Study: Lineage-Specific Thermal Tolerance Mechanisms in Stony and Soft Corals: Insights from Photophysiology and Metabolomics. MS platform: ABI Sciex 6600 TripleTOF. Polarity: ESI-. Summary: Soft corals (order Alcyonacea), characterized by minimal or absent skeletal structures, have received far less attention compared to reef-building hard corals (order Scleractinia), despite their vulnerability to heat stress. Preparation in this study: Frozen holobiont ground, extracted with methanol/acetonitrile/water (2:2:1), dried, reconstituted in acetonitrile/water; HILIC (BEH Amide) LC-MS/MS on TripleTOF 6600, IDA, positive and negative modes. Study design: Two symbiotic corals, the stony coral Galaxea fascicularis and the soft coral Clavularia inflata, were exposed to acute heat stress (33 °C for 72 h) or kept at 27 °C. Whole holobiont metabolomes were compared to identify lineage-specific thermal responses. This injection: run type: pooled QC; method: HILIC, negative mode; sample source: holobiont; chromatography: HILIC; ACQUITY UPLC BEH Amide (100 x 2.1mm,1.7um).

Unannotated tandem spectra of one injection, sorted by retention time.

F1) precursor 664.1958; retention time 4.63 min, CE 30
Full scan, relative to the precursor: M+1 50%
ms2 <- data.frame(mz_values = c(61.989, 61.983),
  intensity_values = c(1000, 500))

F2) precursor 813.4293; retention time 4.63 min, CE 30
ms2 <- data.frame(mz_values = c(559.190),
  intensity_values = c(1000))

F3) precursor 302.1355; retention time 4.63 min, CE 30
ms2 <- data.frame(mz_values = c(160.019, 159.014, 172.109, 201.026, 258.108, 59.015, 202.025, 198.996, 242.014, 61.991, 60.015, 124.041, 115.025),
  intensity_values = c(1000, 866, 661, 448, 370, 357, 355, 242, 200, 151, 100, 96, 92))

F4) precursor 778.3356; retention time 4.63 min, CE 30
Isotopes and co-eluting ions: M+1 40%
ms2 <- data.frame(mz_values = c(675.303, 705.308, 675.326, 705.333),
  intensity_values = c(1000, 779, 376, 308))

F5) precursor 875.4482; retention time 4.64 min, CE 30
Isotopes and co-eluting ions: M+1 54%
ms2 <- data.frame(mz_values = c(815.431, 559.184, 577.199),
  intensity_values = c(1000, 117, 39))

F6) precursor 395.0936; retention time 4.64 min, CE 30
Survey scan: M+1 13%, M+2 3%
ms2 <- data.frame(mz_values = c(61.989, 274.941, 316.945, 59.015, 334.957, 148.041),
  intensity_values = c(1000, 392, 172, 124, 51, 34))

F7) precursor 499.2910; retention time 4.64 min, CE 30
ms2 <- data.frame(mz_values = c(499.289, 144.080, 372.901, 59.013, 223.106),
  intensity_values = c(1000, 79, 57, 34, 22))

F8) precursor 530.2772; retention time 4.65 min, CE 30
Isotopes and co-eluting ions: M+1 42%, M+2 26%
ms2 <- data.frame(mz_values = c(486.257, 398.200, 442.223, 442.231, 442.256, 398.221, 500.286, 410.125, 486.294, 486.220),
  intensity_values = c(1000, 557, 348, 183, 183, 174, 156, 141, 115, 115))

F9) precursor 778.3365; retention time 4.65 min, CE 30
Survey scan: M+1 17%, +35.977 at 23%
ms2 <- data.frame(mz_values = c(705.310, 675.308, 705.328, 748.321, 687.297, 415.198),
  intensity_values = c(1000, 942, 667, 305, 219, 57))

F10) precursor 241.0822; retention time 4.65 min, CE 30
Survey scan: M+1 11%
ms2 <- data.frame(mz_values = c(114.971, 59.014, 158.962, 159.015, 186.040, 98.998, 156.935, 115.025, 61.989, 41.999, 100.974, 61.996),
  intensity_values = c(1000, 740, 600, 271, 255, 214, 161, 138, 68, 56, 43, 34))

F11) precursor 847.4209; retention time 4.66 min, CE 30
ms2 <- data.frame(mz_values = c(787.398, 559.188),
  intensity_values = c(1000, 125))

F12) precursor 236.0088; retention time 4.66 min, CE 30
ms2 <- data.frame(mz_values = c(61.988, 154.021, 94.981, 118.968),
  intensity_values = c(1000, 693, 608, 215))

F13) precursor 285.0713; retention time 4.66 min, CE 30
ms2 <- data.frame(mz_values = c(186.045, 156.996, 59.014, 57.998, 61.989, 203.026, 42.003),
  intensity_values = c(1000, 918, 563, 447, 231, 209, 190))

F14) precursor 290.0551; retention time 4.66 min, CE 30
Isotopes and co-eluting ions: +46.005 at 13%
ms2 <- data.frame(mz_values = c(46.998, 148.045, 61.990),
  intensity_values = c(1000, 710, 459))

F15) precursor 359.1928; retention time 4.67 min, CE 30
ms2 <- data.frame(mz_values = c(217.002, 173.011, 59.014, 201.025, 157.036, 156.984, 315.173, 130.090),
  intensity_values = c(1000, 341, 271, 237, 81, 47, 38, 37))

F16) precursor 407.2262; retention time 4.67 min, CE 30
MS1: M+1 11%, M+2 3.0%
ms2 <- data.frame(mz_values = c(346.990, 154.026, 233.116, 211.129, 59.015, 329.196, 280.934, 41.999),
  intensity_values = c(1000, 833, 615, 585, 309, 244, 225, 87))

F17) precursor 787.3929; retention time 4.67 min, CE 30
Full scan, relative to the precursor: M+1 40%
ms2 <- data.frame(mz_values = c(787.400, 559.192, 577.195, 577.226, 397.125, 253.091, 577.178),
  intensity_values = c(1000, 913, 199, 155, 147, 59, 44))

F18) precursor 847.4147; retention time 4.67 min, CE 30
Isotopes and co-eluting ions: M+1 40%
ms2 <- data.frame(mz_values = c(787.401, 559.185, 577.214),
  intensity_values = c(1000, 105, 33))

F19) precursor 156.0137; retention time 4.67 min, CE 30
ms2 <- data.frame(mz_values = c(81.953, 60.019, 156.014, 79.960),
  intensity_values = c(1000, 85, 82, 59))

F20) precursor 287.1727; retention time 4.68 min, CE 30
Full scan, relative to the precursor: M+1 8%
ms2 <- data.frame(mz_values = c(201.153, 131.080, 59.014),
  intensity_values = c(1000, 807, 271))

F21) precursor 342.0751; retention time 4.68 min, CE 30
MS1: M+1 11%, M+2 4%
ms2 <- data.frame(mz_values = c(200.046, 145.032, 61.988),
  intensity_values = c(1000, 511, 111))

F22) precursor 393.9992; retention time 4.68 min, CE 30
ms2 <- data.frame(mz_values = c(251.984, 236.012),
  intensity_values = c(1000, 968))

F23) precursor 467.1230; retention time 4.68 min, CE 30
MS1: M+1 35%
ms2 <- data.frame(mz_values = c(200.050, 141.016, 406.932, 214.065, 111.005, 154.018, 139.032),
  intensity_values = c(1000, 760, 272, 148, 71, 63, 40))

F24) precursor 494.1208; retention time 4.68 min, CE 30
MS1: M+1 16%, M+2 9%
ms2 <- data.frame(mz_values = c(154.016, 241.078),
  intensity_values = c(1000, 58))

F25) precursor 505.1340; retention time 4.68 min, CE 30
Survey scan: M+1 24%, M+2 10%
ms2 <- data.frame(mz_values = c(154.018),
  intensity_values = c(1000))

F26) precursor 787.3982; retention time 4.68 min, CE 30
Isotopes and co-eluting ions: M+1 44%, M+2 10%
ms2 <- data.frame(mz_values = c(787.393, 559.187, 559.227, 557.408, 577.209, 625.333),
  intensity_values = c(1000, 560, 67, 67, 51, 18))

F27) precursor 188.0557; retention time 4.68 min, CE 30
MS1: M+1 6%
ms2 <- data.frame(mz_values = c(55.019),
  intensity_values = c(1000))

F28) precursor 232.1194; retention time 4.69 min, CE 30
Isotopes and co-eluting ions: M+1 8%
ms2 <- data.frame(mz_values = c(59.014),
  intensity_values = c(1000))

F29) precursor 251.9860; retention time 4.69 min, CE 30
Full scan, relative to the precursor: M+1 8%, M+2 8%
ms2 <- data.frame(mz_values = c(94.980, 154.019, 134.938, 61.989),
  intensity_values = c(1000, 708, 132, 90))

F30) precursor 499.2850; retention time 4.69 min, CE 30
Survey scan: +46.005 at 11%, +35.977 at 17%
ms2 <- data.frame(mz_values = c(499.279, 200.134, 88.039),
  intensity_values = c(1000, 106, 18))

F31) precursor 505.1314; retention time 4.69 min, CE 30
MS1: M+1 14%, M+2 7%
ms2 <- data.frame(mz_values = c(154.017),
  intensity_values = c(1000))

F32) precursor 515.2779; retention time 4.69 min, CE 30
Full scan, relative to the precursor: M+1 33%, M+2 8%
ms2 <- data.frame(mz_values = c(497.281, 154.015),
  intensity_values = c(1000, 557))

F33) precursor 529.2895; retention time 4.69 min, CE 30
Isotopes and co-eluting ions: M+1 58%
ms2 <- data.frame(mz_values = c(485.285, 529.294, 499.294, 485.261, 340.189),
  intensity_values = c(1000, 522, 380, 375, 105))

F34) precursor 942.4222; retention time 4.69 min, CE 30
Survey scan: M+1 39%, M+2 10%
ms2 <- data.frame(mz_values = c(154.017, 942.412),
  intensity_values = c(1000, 309))

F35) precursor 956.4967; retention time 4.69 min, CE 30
ms2 <- data.frame(mz_values = c(956.507, 956.539),
  intensity_values = c(1000, 288))

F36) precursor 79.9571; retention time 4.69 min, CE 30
ms2 <- data.frame(mz_values = c(79.954),
  intensity_values = c(1000))

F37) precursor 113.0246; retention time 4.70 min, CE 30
ms2 <- data.frame(mz_values = c(95.954, 68.994),
  intensity_values = c(1000, 283))

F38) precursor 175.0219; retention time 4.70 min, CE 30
ms2 <- data.frame(mz_values = c(59.013, 72.992),
  intensity_values = c(1000, 42))

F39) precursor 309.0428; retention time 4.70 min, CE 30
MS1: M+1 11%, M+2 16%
ms2 <- data.frame(mz_values = c(154.018, 79.958),
  intensity_values = c(1000, 62))

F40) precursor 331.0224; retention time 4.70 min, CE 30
ms2 <- data.frame(mz_values = c(154.017),
  intensity_values = c(1000))

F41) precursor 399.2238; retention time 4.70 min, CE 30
ms2 <- data.frame(mz_values = c(173.111, 114.054, 159.017, 316.940, 280.162, 216.998, 59.010, 73.040, 61.988),
  intensity_values = c(1000, 974, 767, 541, 509, 448, 234, 130, 120))

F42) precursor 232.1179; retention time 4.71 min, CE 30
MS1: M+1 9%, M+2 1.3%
ms2 <- data.frame(mz_values = c(59.014),
  intensity_values = c(1000))

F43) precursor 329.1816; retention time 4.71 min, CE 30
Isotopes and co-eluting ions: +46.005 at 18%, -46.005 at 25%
ms2 <- data.frame(mz_values = c(156.011),
  intensity_values = c(1000))

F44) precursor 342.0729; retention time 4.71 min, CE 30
ms2 <- data.frame(mz_values = c(154.021, 200.048, 124.000, 141.020, 156.062, 113.020, 222.077, 55.020),
  intensity_values = c(1000, 391, 256, 219, 173, 147, 137, 68))

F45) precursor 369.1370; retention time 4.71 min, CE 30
ms2 <- data.frame(mz_values = c(249.081, 309.107, 189.050, 113.022, 59.013),
  intensity_values = c(1000, 445, 261, 135, 49))

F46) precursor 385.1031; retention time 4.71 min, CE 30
ms2 <- data.frame(mz_values = c(341.118, 251.083, 221.077, 179.065, 281.103, 59.016),
  intensity_values = c(1000, 475, 426, 178, 112, 72))

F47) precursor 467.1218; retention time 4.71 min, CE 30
ms2 <- data.frame(mz_values = c(200.047, 141.021, 154.024, 214.072, 141.015),
  intensity_values = c(1000, 443, 128, 75, 61))

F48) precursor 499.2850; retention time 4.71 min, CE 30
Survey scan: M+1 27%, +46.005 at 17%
ms2 <- data.frame(mz_values = c(499.275, 499.302, 499.329),
  intensity_values = c(1000, 250, 83))

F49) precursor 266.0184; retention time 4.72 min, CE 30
ms2 <- data.frame(mz_values = c(124.009),
  intensity_values = c(1000))

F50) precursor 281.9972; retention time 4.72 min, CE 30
ms2 <- data.frame(mz_values = c(124.007, 79.962, 137.993, 61.991),
  intensity_values = c(1000, 283, 248, 208))

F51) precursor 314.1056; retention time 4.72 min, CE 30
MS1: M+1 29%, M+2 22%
ms2 <- data.frame(mz_values = c(172.096, 114.052, 240.076, 155.018),
  intensity_values = c(1000, 733, 472, 380))
